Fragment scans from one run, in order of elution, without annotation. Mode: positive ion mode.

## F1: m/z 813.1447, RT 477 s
184.073:100 262.256:4 607.566:9 629.543:18 632.609:7 753.541:35 764.604:8 765.605:4 776.591:4 790.631:13 794.675:25 801.680:12 802.680:5 813.143:34

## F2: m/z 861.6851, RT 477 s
184.072:4 678.535:1 678.617:6 760.584:2 764.594:1 802.610:13 802.684:2 803.689:17 823.658:3 831.647:2 861.673:100

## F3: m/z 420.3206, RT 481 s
88.115:6 150.024:5 162.947:18 264.263:5 264.276:4 268.979:4 313.000:9 325.046:18 355.097:8 385.316:6 385.348:7 403.143:8 411.315:29 420.320:100

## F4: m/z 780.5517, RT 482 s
146.981:2 184.073:4 264.268:26 282.277:2 575.497:2 597.482:10 600.606:10 602.623:4 618.623:3 639.564:2 720.510:3 721.477:13 745.612:2 780.553:100

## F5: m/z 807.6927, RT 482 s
184.072:6 185.080:1 388.297:1 594.607:1 624.626:6 666.588:1 748.547:1 748.621:17 790.628:1 791.652:1 807.695:100

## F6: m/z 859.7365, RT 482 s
184.073:16 801.684:100 859.739:37

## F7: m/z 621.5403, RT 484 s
262.253:25 263.258:23 281.272:4 339.290:8 585.588:5 603.540:18 603.593:100

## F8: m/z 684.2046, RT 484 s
147.066:2 207.031:3 221.084:6 267.000:3 281.051:4 341.019:20 355.071:14 400.986:2 429.090:32 684.204:100

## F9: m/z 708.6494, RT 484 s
88.114:100 100.110:8 413.262:5 495.273:16 551.319:34 603.573:13 603.595:6 607.375:11 607.394:16 607.427:4 663.415:4 663.455:62 673.593:4 691.485:23

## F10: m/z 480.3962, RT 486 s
88.114:69 89.117:29 264.270:7 411.315:17 420.320:100 420.818:4 480.397:78

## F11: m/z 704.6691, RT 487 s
59.063:10 161.128:1 184.075:3 370.345:2 610.600:1 628.599:5 646.614:1 704.665:100

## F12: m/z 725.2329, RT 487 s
59.065:31 335.127:100 357.207:41 413.273:79 643.534:55 666.486:32

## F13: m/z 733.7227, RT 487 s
88.112:22 184.071:3 313.273:4 314.270:2 421.333:5 548.342:6 592.569:6 616.605:7 628.593:9 628.620:4 634.621:6 646.603:2 716.547:3 733.714:100

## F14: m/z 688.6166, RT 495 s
89.062:2 133.086:5 177.111:3 221.139:1 341.308:4 369.351:4 417.366:1 503.309:21 653.467:1 653.535:1 653.554:2 671.475:1 671.500:3 688.621:100

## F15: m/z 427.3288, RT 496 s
91.056:2 118.918:2 162.946:13 166.063:1 184.075:1 185.120:5 222.025:6 264.273:13 297.237:1 308.213:2 406.338:3 418.323:22 418.349:2 427.327:100

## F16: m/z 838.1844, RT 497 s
654.619:71 655.620:8 778.613:100 779.612:22 838.187:18

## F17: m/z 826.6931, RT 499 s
184.072:26 646.652:4 654.612:12 778.610:26 808.705:8 815.698:100

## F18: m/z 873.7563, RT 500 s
184.073:16 786.598:12 815.699:100 873.749:33

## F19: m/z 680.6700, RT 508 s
59.063:9 439.200:4 495.263:13 551.328:16 604.601:3 607.394:18 662.643:9 663.453:78 680.667:100

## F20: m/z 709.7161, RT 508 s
59.063:3 88.112:21 264.265:2 604.578:1 604.608:14 622.608:7 632.630:2 664.463:3 674.561:1 692.498:1 709.715:100

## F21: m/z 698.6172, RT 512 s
277.217:4 295.223:6 369.354:61 583.558:3 662.651:8 663.577:9 680.662:13 698.607:100

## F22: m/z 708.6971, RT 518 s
59.065:7 88.114:19 368.338:8 385.342:5 551.330:8 593.542:6 607.394:11 645.636:12 663.454:15 663.644:9 673.569:6 690.672:5 691.481:39 708.699:100

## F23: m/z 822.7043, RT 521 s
184.073:5 264.268:4 549.482:3 603.530:2 639.594:4 639.652:3 642.643:2 658.609:11 745.625:4 762.584:3 763.569:5 763.652:5 787.679:2 822.712:100

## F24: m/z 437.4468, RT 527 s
88.113:98 149.022:60 150.026:24 167.036:14 168.039:8 256.965:16 279.158:9 280.161:11 350.343:27 368.202:10 377.199:10 391.290:7 392.289:100 437.446:85

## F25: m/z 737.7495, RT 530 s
88.114:34 264.269:4 614.625:2 632.635:22 650.645:8 737.751:100

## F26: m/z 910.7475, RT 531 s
184.071:1 549.491:1 573.493:1 575.501:6 595.470:1 597.488:10 598.487:1 599.503:9 613.482:16 615.496:9 672.645:1 875.708:9 893.723:13 910.740:100

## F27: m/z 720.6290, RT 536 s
184.075:2 337.272:1 369.353:2 423.386:2 579.533:21 656.637:5 685.613:4 703.631:2 720.630:100

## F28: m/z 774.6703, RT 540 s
88.112:14 184.071:14 221.086:2 223.088:1 295.097:2 445.198:1 640.701:2 689.552:2 715.457:2 757.660:5 774.669:100

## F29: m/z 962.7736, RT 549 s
337.274:1 601.517:11 615.499:2 617.517:12 625.523:2 645.490:3 647.504:4 649.520:4 651.534:2 663.503:3 665.514:4 927.744:12 945.767:9 962.775:100

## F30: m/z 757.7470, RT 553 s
83.087:2 100.113:39 337.242:7 338.246:5 697.585:18 757.745:100

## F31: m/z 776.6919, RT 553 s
88.114:15 184.070:4 360.352:4 591.361:6 640.629:54 658.635:2 675.669:9 759.716:4 776.682:100

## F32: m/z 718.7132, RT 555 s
59.063:10 60.067:2 60.084:2 184.073:9 225.150:2 397.342:2 640.619:3 640.637:5 641.628:3 641.652:2 683.559:2 701.507:2 701.559:7 718.706:100

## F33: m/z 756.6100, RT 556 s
337.242:16 397.291:2 696.586:33 756.608:100

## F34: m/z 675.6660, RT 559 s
360.352:15 640.628:100 675.666:12

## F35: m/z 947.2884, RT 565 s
59.063:4 102.130:1 601.499:1 617.504:1 805.598:1 862.568:1 862.606:1 887.175:1 887.596:2 889.670:1 911.775:2 929.817:1 944.233:1 947.286:100

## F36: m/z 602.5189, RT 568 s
88.113:36 133.083:2 212.115:2 417.260:5 525.222:4 585.464:2 602.521:100

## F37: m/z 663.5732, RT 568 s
88.114:4 102.129:4 277.217:10 295.227:21 369.354:61 383.144:4 439.196:9 495.266:34 551.316:5 551.334:28 562.398:15 576.414:28 607.387:26 663.564:100

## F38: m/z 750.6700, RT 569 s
88.113:55 451.378:5 477.397:6 491.409:4 493.417:3 549.487:4 563.500:6 577.522:7 690.579:3 697.580:4 715.586:4 715.655:3 748.177:3 750.670:100

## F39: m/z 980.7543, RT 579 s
291.233:8 655.492:13 895.745:5 898.703:9 963.732:100 980.756:81

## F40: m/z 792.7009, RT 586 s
493.427:11 495.440:14 519.442:12 521.458:23 523.470:2 547.474:25 549.491:4 575.504:14 577.524:1 603.535:4 775.689:1 792.708:100

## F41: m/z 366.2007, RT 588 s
88.113:64 201.042:12 279.094:100 366.196:23

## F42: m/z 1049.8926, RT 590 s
184.073:12 635.464:1 765.627:1 767.639:1 793.650:2 795.682:1 936.541:1 989.692:1 1031.906:6 1049.898:100

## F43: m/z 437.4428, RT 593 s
88.114:100 102.128:7 149.020:9 350.193:35 350.338:17 350.354:6 377.186:6 392.285:31 420.235:18 420.320:6

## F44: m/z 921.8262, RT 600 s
574.491:15 575.503:36 576.507:55 599.504:33 600.507:57 601.519:64 602.522:100 621.488:20 622.492:40 623.504:30 624.506:58 626.523:15 648.507:24 904.746:88

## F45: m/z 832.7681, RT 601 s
533.457:14 535.473:100 537.490:8 547.472:20 549.489:6 559.474:27 561.489:85 563.504:4 573.489:90 575.505:26 587.504:19 601.517:8 797.700:4 815.714:19

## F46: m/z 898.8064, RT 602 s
263.237:4 597.489:9 598.491:30 599.499:60 600.506:88 601.509:95 602.522:30 603.525:33 863.739:11 881.749:100

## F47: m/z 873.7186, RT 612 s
263.237:10 573.486:28 574.489:41 575.500:84 576.503:98 577.516:21 578.519:31 599.500:66 600.504:88 601.518:15 602.519:31 838.735:16 856.742:100 870.984:7

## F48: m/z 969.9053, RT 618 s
88.113:100 89.116:11

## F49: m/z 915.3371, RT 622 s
609.868:3 610.873:39 611.881:43 612.887:24 613.892:10 915.336:100

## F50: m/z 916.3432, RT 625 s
610.873:8 611.879:66 612.886:61 613.891:28 614.892:3 916.339:100

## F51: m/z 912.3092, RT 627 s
287.234:2 591.535:18 607.858:16 608.861:23 609.868:19 610.874:15 611.880:10 612.890:7 613.522:4 625.518:3 639.535:2 895.775:4 905.756:7 912.317:100

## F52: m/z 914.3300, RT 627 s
591.535:3 592.539:5 608.861:2 609.867:25 610.873:29 611.879:19 612.886:13 613.888:3 626.520:2 896.782:1 914.329:100

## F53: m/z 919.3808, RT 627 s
612.887:4 613.891:55 614.896:100 615.900:6

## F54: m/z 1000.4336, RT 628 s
102.128:11 311.238:3 627.537:3 651.507:2 651.536:7 653.534:3 653.557:7 655.566:30 679.571:3 699.534:9 918.765:3 932.771:3 983.806:12 1000.435:100

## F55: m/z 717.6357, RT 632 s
184.071:4 257.226:3 298.259:3 369.352:6 370.352:8 395.366:22 396.371:33 397.382:54 398.387:79 717.633:100

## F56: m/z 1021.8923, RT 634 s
88.114:10 89.120:3 137.038:3 577.519:4 876.836:15 881.762:27 882.765:4 908.779:6 961.724:20 961.755:15 1004.748:14 1004.778:4 1004.843:24 1021.895:100

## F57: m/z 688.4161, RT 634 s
89.061:5 133.084:13 177.105:10 369.354:100 397.226:7 503.306:62 671.502:28

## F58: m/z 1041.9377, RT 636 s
157.098:2 182.081:1 369.353:31 671.576:2 673.593:5 881.750:3 883.763:4 907.780:4 983.822:2 988.740:2 1041.938:100

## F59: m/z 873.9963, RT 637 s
369.362:10 573.493:13 574.483:28 575.502:59 576.510:100 577.508:12 591.531:16 599.509:29 600.489:14 600.509:37 786.595:33 856.746:16 856.761:16 856.792:17

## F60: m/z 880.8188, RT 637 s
576.504:2 577.511:5 578.517:11 579.524:17 580.529:16 581.533:12 582.542:4 583.548:3 604.539:3 605.541:9 606.546:14 607.549:12 863.789:1 880.815:100

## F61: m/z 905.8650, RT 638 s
576.507:10 577.510:13 578.516:12 602.522:26 603.527:54 604.535:84 605.542:100 606.547:93 607.558:50 608.561:42 630.552:7 631.556:14 632.563:18 888.801:25

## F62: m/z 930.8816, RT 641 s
601.515:39 602.522:27 603.528:44 605.543:20 606.553:19 607.556:20 628.538:22 629.545:41 630.553:49 631.561:100 632.569:44 633.573:65 657.573:18 913.813:63

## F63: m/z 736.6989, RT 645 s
88.077:9 88.113:97 179.000:15 184.066:4 431.277:15 433.260:8 701.568:52 718.579:4 719.537:17 719.586:7 736.695:100

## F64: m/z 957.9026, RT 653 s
573.487:14 574.491:20 599.504:20 600.507:35 601.519:22 602.523:37 630.554:20 657.584:21 658.585:46 659.598:47 660.601:100 662.617:23 684.601:22 940.841:69

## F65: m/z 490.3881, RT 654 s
88.112:5 100.113:32 135.117:4 258.229:4 369.354:20 370.356:100 490.388:51

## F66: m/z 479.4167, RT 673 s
88.113:100 89.116:21

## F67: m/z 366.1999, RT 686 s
88.113:67 201.047:13 279.093:100 366.200:35

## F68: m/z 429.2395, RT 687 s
88.113:4 89.115:1 102.128:5 103.134:3 163.110:3 165.091:9 177.095:1 205.124:2 368.950:1 369.009:1 371.162:2 383.326:2 401.341:2 429.240:100

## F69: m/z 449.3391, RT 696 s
59.063:45 88.115:2 102.128:3 449.342:100

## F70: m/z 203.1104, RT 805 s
60.047:11 60.084:6 82.999:90 101.009:70 101.950:11 102.092:48 102.128:100 142.975:9 143.024:18 143.055:100 143.105:5 161.094:10 186.109:5 203.112:51

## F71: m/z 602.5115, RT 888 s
88.113:51 89.061:2 133.086:3 177.118:3 212.118:8 372.237:3 385.319:2 415.249:5 416.267:2 417.263:9 537.251:5 542.231:2 585.435:5 602.514:100

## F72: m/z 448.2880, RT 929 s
88.113:100 102.129:44 149.022:24 150.025:14 167.033:5 327.957:21 328.012:6 365.214:5 366.112:16 370.925:7 378.913:8 388.013:10 413.296:35 430.887:4

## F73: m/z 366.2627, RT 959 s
88.113:66 201.045:11 279.094:100 366.265:14

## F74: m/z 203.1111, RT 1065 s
82.999:99 101.009:80 102.091:4 102.129:9 143.019:15 143.055:100 161.066:5 203.112:44

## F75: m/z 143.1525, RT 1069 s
59.063:21 60.048:2 83.047:5 84.082:13 101.038:2 101.108:28 102.092:4 125.104:2 143.154:100

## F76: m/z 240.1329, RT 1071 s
84.083:4 85.042:24 88.113:6 127.086:46 149.022:5 153.101:3 156.083:3 180.976:4 195.122:5 198.088:7 198.125:8 198.157:4 223.116:3 240.135:100

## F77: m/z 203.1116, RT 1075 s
82.999:100 101.009:74 143.019:12 143.055:100 161.066:6 161.093:4 203.114:35

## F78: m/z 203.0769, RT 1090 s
82.999:98 101.009:86 102.093:4 143.019:14 143.055:100 161.067:6 186.122:4 203.074:10

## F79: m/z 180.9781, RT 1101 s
59.058:7 61.068:54 98.976:16 102.968:7 105.032:6 121.126:37 123.084:18 139.085:4 180.978:100

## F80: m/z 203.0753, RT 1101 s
82.999:100 101.009:64 143.021:17 143.055:89

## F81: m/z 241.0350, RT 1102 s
98.975:12 140.001:4 180.978:100

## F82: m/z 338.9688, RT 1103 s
98.976:27 158.996:47 159.032:21 174.940:9 180.974:6 214.952:6 216.990:6 219.018:26 219.056:24 219.094:11 256.966:60 256.997:6 279.071:6 338.969:100

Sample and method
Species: Rattus norvegicus
Sample: method: RP LC-QTOF; time: 126 week of age; material: plasma; strain: low capacity runner (LCR); treatment: untrained control; sex: Male
Title: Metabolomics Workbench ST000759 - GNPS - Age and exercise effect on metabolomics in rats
